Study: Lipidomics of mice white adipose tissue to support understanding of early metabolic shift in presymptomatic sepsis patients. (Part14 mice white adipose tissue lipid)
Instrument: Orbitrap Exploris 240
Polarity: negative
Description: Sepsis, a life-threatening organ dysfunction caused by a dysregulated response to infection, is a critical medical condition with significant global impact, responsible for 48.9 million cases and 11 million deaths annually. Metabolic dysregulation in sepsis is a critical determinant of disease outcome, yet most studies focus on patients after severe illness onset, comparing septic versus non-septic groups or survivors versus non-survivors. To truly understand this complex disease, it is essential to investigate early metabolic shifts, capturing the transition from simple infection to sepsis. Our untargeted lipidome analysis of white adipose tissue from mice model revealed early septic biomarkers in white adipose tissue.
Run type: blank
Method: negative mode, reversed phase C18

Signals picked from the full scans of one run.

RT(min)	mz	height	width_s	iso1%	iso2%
5.74	748.745	2.7e4	6	-	-
5.75	466.161	2.8e4	7	-	-
5.75	635.759	2.2e4	19	-	-
5.76	247.840	2.6e4	10	-	-
5.76	354.913	2.4e4	20	-	-
5.77	293.179	3.3e4	16	-	-
5.77	389.892	2.9e4	75	-	-
5.77	507.801	2.4e4	5	-	-
5.77	491.830	2.4e4	10	-	-
5.77	243.947	2.2e4	18	-	-
5.78	241.883	2.8e4	37	-	-
5.78	491.359	2.5e4	19	-	-
5.79	828.984	3.0e4	6	-	-
5.81	203.978	4.8e4	6	-	-
5.81	843.007	3.6e4	9	-	-
5.81	851.037	3.0e4	9	-	-
5.81	247.983	2.3e4	15	-	-
5.82	551.800	3.0e4	17	-	-
5.82	500.785	2.5e4	7	-	-
5.82	298.156	2.2e4	14	-	-
5.83	520.832	4.0e4	62	-	-
5.83	309.174	2.5e4	33	-	-
5.83	637.764	2.2e4	10	-	-
5.84	687.773	4.4e4	15	-	-
5.84	213.870	3.4e4	45	-	-
5.84	227.796	2.9e4	7	-	-
5.84	544.184	2.4e4	4	-	-
5.84	236.929	2.2e4	8	-	-
5.87	446.846	3.0e4	12	-	-
5.88	565.282	3.4e4	35	-	-
5.88	453.859	2.5e4	7	-	-
5.88	660.825	2.2e4	15	-	-
5.89	313.856	3.1e4	17	-	-
5.90	305.900	2.4e4	13	-	-
5.90	204.980	2.4e4	40	-	-
5.90	379.156	2.2e4	3	-	-
5.92	238.858	2.6e4	41	-	-
5.93	457.879	2.6e4	33	-	-
5.93	309.895	2.5e4	11	-	-
5.93	693.790	2.4e4	12	-	-
5.94	265.887	3.0e4	25	-	-
5.95	275.879	2.5e4	7	-	-
5.95	232.859	2.4e4	13	-	-
5.95	223.848	2.4e4	47	-	-
5.96	592.837	3.9e4	79	-	-
5.96	379.936	3.2e4	108	-	-
5.96	221.851	2.4e4	32	-	-
5.97	302.899	2.5e4	9	-	-
5.97	201.941	2.2e4	10	-	-
5.97	227.932	2.2e4	6	-	-
5.98	262.858	4.2e4	7	-	-
5.98	227.796	4.0e4	4	-	-
5.98	233.931	2.7e4	16	-	-
5.98	314.735	2.7e4	11	-	-
5.98	303.913	2.5e4	15	-	-
5.98	446.829	2.4e4	4	-	-
5.99	410.898	2.4e4	13	-	-
5.99	544.184	2.3e4	6	-	-
6.01	277.821	2.8e4	21	-	-
6.02	588.820	2.6e4	21	-	-
6.02	506.133	2.6e4	26	-	-
6.03	248.849	3.0e4	7	-	-
6.03	367.906	2.9e4	17	-	-
6.04	258.916	2.9e4	28	-	-
6.04	680.756	2.9e4	9	-	-
6.04	331.979	2.3e4	31	-	-
6.04	299.919	2.2e4	15	-	-
6.05	362.940	2.3e4	32	-	-
6.06	305.927	3.5e4	65	-	-
6.06	644.785	2.5e4	15	-	-
6.06	342.825	2.4e4	7	-	-
6.06	411.881	2.2e4	5	-	-
6.06	393.172	2.2e4	19	-	-
6.07	576.803	3.4e4	24	-	-
6.07	635.759	2.5e4	6	-	-
6.07	355.855	2.4e4	4	-	-
6.08	354.913	3.0e4	15	-	-
6.08	233.155	2.9e4	29	-	-
6.08	722.795	2.8e4	19	-	-
6.09	625.804	3.1e4	38	-	-
6.09	324.882	3.0e4	41	-	-
6.09	491.830	2.5e4	19	-	-
6.12	560.819	3.5e4	19	-	-
6.12	395.908	2.6e4	13	-	-
6.12	320.876	2.4e4	4	-	-
6.13	208.837	2.8e4	4	-	-
6.13	231.878	2.2e4	20	-	-
6.13	316.948	2.2e4	9	-	-
6.14	441.892	2.2e4	10	-	-
6.15	359.871	3.3e4	61	-	-
6.15	203.060	2.8e4	28	-	-
6.15	262.858	2.4e4	6	-	-
6.15	243.947	2.4e4	7	-	-
6.15	251.787	2.3e4	39	-	-
6.15	457.879	2.3e4	5	-	-
6.16	452.845	2.7e4	5	-	-
6.16	306.909	2.5e4	7	-	-
6.17	992.052	4.0e4	5	-	-
6.17	379.936	3.0e4	26	-	-
6.17	576.175	2.6e4	23	-	-
